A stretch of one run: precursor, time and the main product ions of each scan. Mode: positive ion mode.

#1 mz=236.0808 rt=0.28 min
83.0503:11 84.9611:58 90.9779:14 98.9767:27 101.0607:9 111.0452:10 116.9874:30 134.9979:13 143.0201:12 154.9435:10 155.0702:64 156.9761:9 163.0299:41 169.9342:11 169.9880:9 172.9549:34 181.0635:8 183.9144:9 193.0992:10 195.0061:33 200.0467:8 201.9249:14 202.9541:8 203.9396:10 207.1396:55 209.0364:29 212.9398:43 213.0042:10 213.9254:89 213.9420:27 213.9594:13 214.0872:20 214.9398:31 227.0477:32 230.9485:17 236.0804:100

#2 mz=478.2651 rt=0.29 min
98.9201:3 104.1085:10 112.8971:16 114.8940:3 122.9246:57 154.9426:4 164.9307:2 172.9542:9 190.9139:5 196.8797:3 196.9540:5 207.0167:2 214.9626:35 226.9644:4 238.9649:4 244.9750:3 258.9027:3 291.2566:3 298.9883:11 301.8983:3 317.0001:14 358.9639:6 359.0043:100 360.0136:9 377.0214:12 410.8387:2 419.0250:16

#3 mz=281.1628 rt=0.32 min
112.8959:10 114.0915:50 114.8931:4 115.0949:3 150.0771:2 158.1174:13 207.0142:2 245.1856:100 246.1889:14

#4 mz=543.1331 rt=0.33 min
96.9223:8 98.9200:4 112.8960:100 114.8947:46 116.8924:6 164.9322:4 196.8783:7 201.9338:14 201.9669:6 207.0177:2 212.8519:9 365.1120:5 543.1317:84

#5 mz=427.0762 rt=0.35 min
96.9223:8 98.9768:17 112.8959:50 114.8947:20 116.9860:10 130.0515:6 136.0621:9 143.0017:17 158.9963:20 161.0120:17 170.9967:12 177.0070:19 177.0353:7 180.9062:5 182.9964:10 189.0067:13 196.8779:10 201.0068:53 202.0129:5 212.8517:7 219.0175:46 237.0317:6 243.0173:63 244.0249:7 261.0277:57 262.0322:7 279.0384:100 280.0422:12 297.0489:37 298.0525:13 307.0333:65 308.0363:10 321.0486:61 322.0529:8 325.0487:6 367.0548:18

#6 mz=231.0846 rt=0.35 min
80.9491:4 82.9461:2 84.9602:16 85.0289:10 96.9222:4 97.0296:3 98.9766:3 100.0772:3 102.9717:3 112.8959:11 114.0928:4 114.8935:8 130.0880:3 142.0176:9 146.9981:2 158.0143:2 158.9983:3 160.0279:8 161.0142:2 172.9525:6 173.0828:2 176.9409:3 177.0094:4 190.9652:3 196.8776:4 200.0468:4 203.0341:16 204.0188:5 204.9361:3 209.0523:4 214.0617:4 215.0848:7 221.0445:8 222.0315:2 226.9331:6 231.0844:100

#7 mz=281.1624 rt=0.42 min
89.0611:2 114.0916:48 115.0962:2 132.1018:3 150.0775:6 158.1174:13 219.0796:5 245.1857:100 246.1892:14

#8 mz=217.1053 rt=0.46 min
83.0497:3 85.0289:12 85.0662:1 87.0454:1 89.0601:2 101.0601:3 111.0443:12 112.0490:1 113.0606:1 114.0916:5 116.1083:1 118.0879:1 127.0753:1 129.0546:5 154.9434:1 155.0701:21 156.0736:2 159.0671:2 172.9535:3 173.0807:16 174.0842:1 190.9673:1 199.0966:2 200.0457:1 217.1047:100

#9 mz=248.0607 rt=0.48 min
84.9610:17 86.0979:4 97.0657:4 100.0770:4 111.0455:18 114.0918:26 115.0769:16 115.0961:14 116.0980:4 118.0864:100 123.0929:4 129.0557:13 132.1033:4 133.0179:7 136.0635:13 143.0718:5 144.9985:5 151.0291:4 155.0717:7 160.1245:3 173.0824:5 177.0458:13 187.0986:5 208.1215:4 217.1104:5 221.0334:25 222.0216:4 222.0577:6 224.9671:31 230.0949:10 232.0749:8 237.9109:4 239.0473:6 248.0618:67

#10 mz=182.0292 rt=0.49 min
80.9456:2 83.0862:2 90.9481:5 100.1125:4 113.9639:79 116.9664:14 119.0493:7 122.0601:3 123.0441:11 123.0917:6 130.9819:23 131.9742:39 132.9595:2 136.0756:28 137.0796:3 139.0863:2 141.9585:13 144.9973:17 147.0441:4 155.9748:5 156.9973:8 158.0167:3 158.9778:3 159.0130:100 159.9690:18 160.0137:10 161.0088:4 165.0542:11 177.9562:2

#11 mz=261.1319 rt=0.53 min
83.0503:3 84.9607:3 100.0770:4 111.0442:7 113.0347:5 114.0915:24 129.0561:4 132.1019:100 149.0233:8 155.0701:31 156.0756:3 158.1197:8 173.0831:10 217.1097:3 229.0709:3 244.0966:7 261.1352:55

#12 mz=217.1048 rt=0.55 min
83.0505:1 101.0601:1 111.0443:3 114.0928:1 129.0546:1 155.0701:5 156.0738:1 172.9530:1 173.0807:4 200.0431:1 217.1045:100

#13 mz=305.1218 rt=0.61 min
100.0771:1 111.0456:1 114.0926:2 114.1291:2 129.0560:2 136.0629:2 155.0716:2 173.0824:3 174.1137:4 202.1453:3 253.8843:2 305.1205:100

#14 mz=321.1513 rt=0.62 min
87.0447:2 97.0298:3 104.0747:2 111.0456:8 114.1280:66 115.1325:2 136.0880:1 152.0587:9 155.0724:14 168.9433:1 173.0809:16 217.1104:25 261.1371:2 277.1006:6 321.1516:100

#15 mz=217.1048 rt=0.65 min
83.0497:3 87.0450:1 89.0242:1 89.0602:2 101.0601:3 111.0443:10 112.0477:1 113.0606:1 114.0915:1 127.0756:1 129.0547:4 142.0405:1 155.0702:19 156.0738:2 172.9530:1 173.0808:14 174.0853:2 174.1036:1 190.9642:1 191.0588:1 194.9433:3 199.0969:2 200.0430:3 201.0671:1 217.1047:100

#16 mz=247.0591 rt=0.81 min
79.9235:3 84.9608:9 86.0975:3 90.9486:4 99.0454:3 100.0769:3 103.0404:4 111.0452:5 114.0916:40 115.0393:3 115.0949:30 116.0975:3 124.0883:6 129.0557:3 155.0710:4 156.0598:3 158.1192:5 159.1232:11 161.9622:4 171.9835:5 181.0052:5 181.0178:23 182.0194:15 201.9928:4 203.0247:4 210.9241:4 215.0917:10 221.0346:3 224.9285:4 229.1025:4 237.9114:4 239.8812:3 247.0589:100

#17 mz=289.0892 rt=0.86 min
84.9609:17 114.0925:60 124.0767:24 136.0624:17 155.0722:20 158.1194:100 187.0599:79 192.0790:29 203.0239:18 221.0370:18 229.0785:16 246.2342:15 249.9653:20 267.8863:29 285.8966:17

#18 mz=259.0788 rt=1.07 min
83.0502:7 84.9609:5 87.0455:28 111.0457:17 114.0925:14 123.0221:4 127.0769:5 129.0557:6 132.1029:4 149.0138:5 149.0248:9 155.0702:100 157.0486:7 173.0812:27 187.0605:24 200.0155:4 215.0540:7 215.0928:5 217.9602:4 237.9125:20 253.8849:7

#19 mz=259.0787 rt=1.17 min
75.9854:4 83.0503:7 84.9610:8 87.0453:18 99.0454:4 111.0454:18 114.0856:5 114.0929:18 129.0556:4 132.1030:5 149.0247:7 155.0723:100 157.0477:5 173.0812:27 187.0580:40 214.0601:4 215.0949:17 215.9054:4 235.0420:5 236.9517:4 237.9121:23

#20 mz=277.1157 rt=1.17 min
81.9811:3 87.0452:4 88.0761:100 101.0602:3 111.0451:5 114.0559:3 128.0720:4 129.0557:5 149.0253:47 155.0719:6 171.0665:4 173.0831:6 192.0794:21 213.9258:12 219.0584:4 227.2275:3 250.0523:7 253.8840:7 254.9141:13 261.1363:5 272.9242:7

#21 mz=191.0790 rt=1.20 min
80.9456:8 83.0497:12 87.0453:6 98.9568:3 101.0612:32 102.0644:2 105.9645:16 106.0666:5 107.9603:8 111.0443:27 116.9664:50 121.0775:3 129.0547:20 133.0647:9 137.0134:2 139.9820:65 140.9845:6 147.0567:5 147.0672:5 147.0917:16 149.0709:46 149.1093:6 150.0755:4 154.9708:5 155.0701:25 163.0297:6 167.9769:100 168.9777:13 169.9618:3 169.9765:7 173.0808:64 174.0870:7 175.0499:14 175.0891:18 186.9378:2 191.0815:28

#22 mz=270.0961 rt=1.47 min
84.9609:5 103.0763:3 106.0661:4 108.0695:4 123.0918:99 124.0969:5 128.0719:2 149.0729:7 186.2242:8 188.0822:6 192.9122:4 210.9234:3 248.9040:2 254.1307:2 270.0959:100

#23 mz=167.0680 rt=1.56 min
80.9456:2 84.9602:33 102.9706:8 105.9635:3 109.0652:3 116.9663:25 120.9809:4 123.0916:3 124.0756:5 126.0914:100 127.0755:10 127.0949:4 139.9820:20 144.9611:5 149.0231:3 149.0707:3 167.0677:12

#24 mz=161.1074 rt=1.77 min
80.9456:5 98.9558:1 114.9713:2 115.9703:2 116.9664:14 133.0760:1 137.9869:3 138.9859:4 139.9821:34 146.0838:3 161.1073:100

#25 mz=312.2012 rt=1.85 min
87.0455:3 89.0602:9 99.0454:2 101.0611:17 103.0404:3 103.0756:6 106.0653:4 108.0696:3 117.0561:3 119.0031:2 121.0779:2 123.0918:100 133.0858:4 145.0877:3 147.1033:2 149.0709:32 163.0278:8 166.0974:15 267.1470:3 271.1599:3 273.0645:14 291.0748:6 297.1398:2 308.9033:2

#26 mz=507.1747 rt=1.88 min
119.0017:2 145.0170:3 163.0276:23 181.0381:6 255.0536:2 273.0641:100 274.0671:13 291.0746:36 292.0781:5 507.1744:2

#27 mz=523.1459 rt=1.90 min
116.9635:2 160.9893:3 179.0000:24 271.0260:16 272.0290:2 273.0641:6 288.0285:21 289.0363:100 290.0391:16 291.0371:7 291.0740:2 306.0391:5 307.0448:3

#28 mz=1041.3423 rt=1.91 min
151.0364:7 206.9945:3 225.0070:2 279.0810:34 295.0463:30 313.0565:32 314.0618:2 335.0391:62 336.0469:6 359.0450:6 423.0928:34 424.1023:2 445.0756:19 446.0880:3 463.0857:87 464.0890:16 467.0574:19 468.0676:3 485.0707:12 529.1668:10 551.1382:83 552.1424:22 553.1584:2 573.1205:100 574.1235:24 575.1296:3 701.1673:87 702.1693:33 703.1820:3 807.2387:4 808.2555:2 930.3299:2

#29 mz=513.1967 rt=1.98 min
151.0339:16 173.0206:5 173.0809:6 213.0263:4 253.0580:3 257.0497:27 257.0994:12 258.0565:4 259.0799:9 279.0811:100 280.0849:11 385.0995:5

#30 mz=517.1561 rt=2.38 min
229.0383:2 273.0643:3 301.0591:100 302.0625:15 319.0697:32 320.0732:5

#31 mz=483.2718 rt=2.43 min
83.0860:21 121.0761:3 123.0917:2 149.0708:14 167.0813:100 168.0850:10 193.0970:3 249.1594:12 250.1625:2

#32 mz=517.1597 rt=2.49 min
229.0383:2 273.0641:3 301.0592:100 302.0625:14 319.0697:33 320.0732:5

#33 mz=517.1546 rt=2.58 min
229.0387:2 273.0644:3 301.0591:100 302.0626:14 319.0697:34 320.0733:6

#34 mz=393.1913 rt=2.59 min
149.0233:6 150.0267:3 151.0303:1 213.1093:2 239.0885:1 257.1357:11 258.1397:1 333.1401:1 375.1806:2 393.1912:100

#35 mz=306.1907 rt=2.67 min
89.0606:3 101.0612:6 111.0442:18 123.0928:2 129.0562:6 147.0665:2 149.0726:2 155.0701:44 156.0751:2 173.0807:45 198.0639:6 207.0658:76 208.0631:5 209.0639:2 216.0737:5 217.1069:23 239.0932:6 259.0796:10 261.1071:5 261.1329:100 262.1398:2 288.0316:3 306.1906:18

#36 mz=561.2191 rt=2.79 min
89.0601:26 107.0705:49 108.0738:3 147.0550:3 149.0709:2 175.0501:7 193.0607:6 193.0970:19 194.1003:2 219.0762:100 220.0795:14 237.0867:56 238.0900:8 281.1128:45 282.1160:8

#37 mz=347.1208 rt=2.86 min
88.0770:1 175.0449:1 232.0693:1 303.1366:1 347.1211:100

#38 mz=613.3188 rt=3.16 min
612.3376:1 613.3192:100

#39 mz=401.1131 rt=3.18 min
89.0602:10 103.0757:13 119.0018:4 123.0918:2 133.0859:5 145.0171:4 147.1016:4 149.0709:3 163.0276:37 181.0380:8 193.0970:2 255.0541:3 273.0641:100 274.0676:14 291.0747:35 292.0780:5 401.1112:34

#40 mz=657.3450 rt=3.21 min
657.3452:100

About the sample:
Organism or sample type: Homo sapiens
Acquired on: Q Exactive
Preparation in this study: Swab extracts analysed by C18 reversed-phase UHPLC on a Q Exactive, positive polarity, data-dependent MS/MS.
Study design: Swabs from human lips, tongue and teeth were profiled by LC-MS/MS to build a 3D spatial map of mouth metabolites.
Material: mouth swab
Method: C18 RP-UHPLC, Q Exactive, positive mode
Data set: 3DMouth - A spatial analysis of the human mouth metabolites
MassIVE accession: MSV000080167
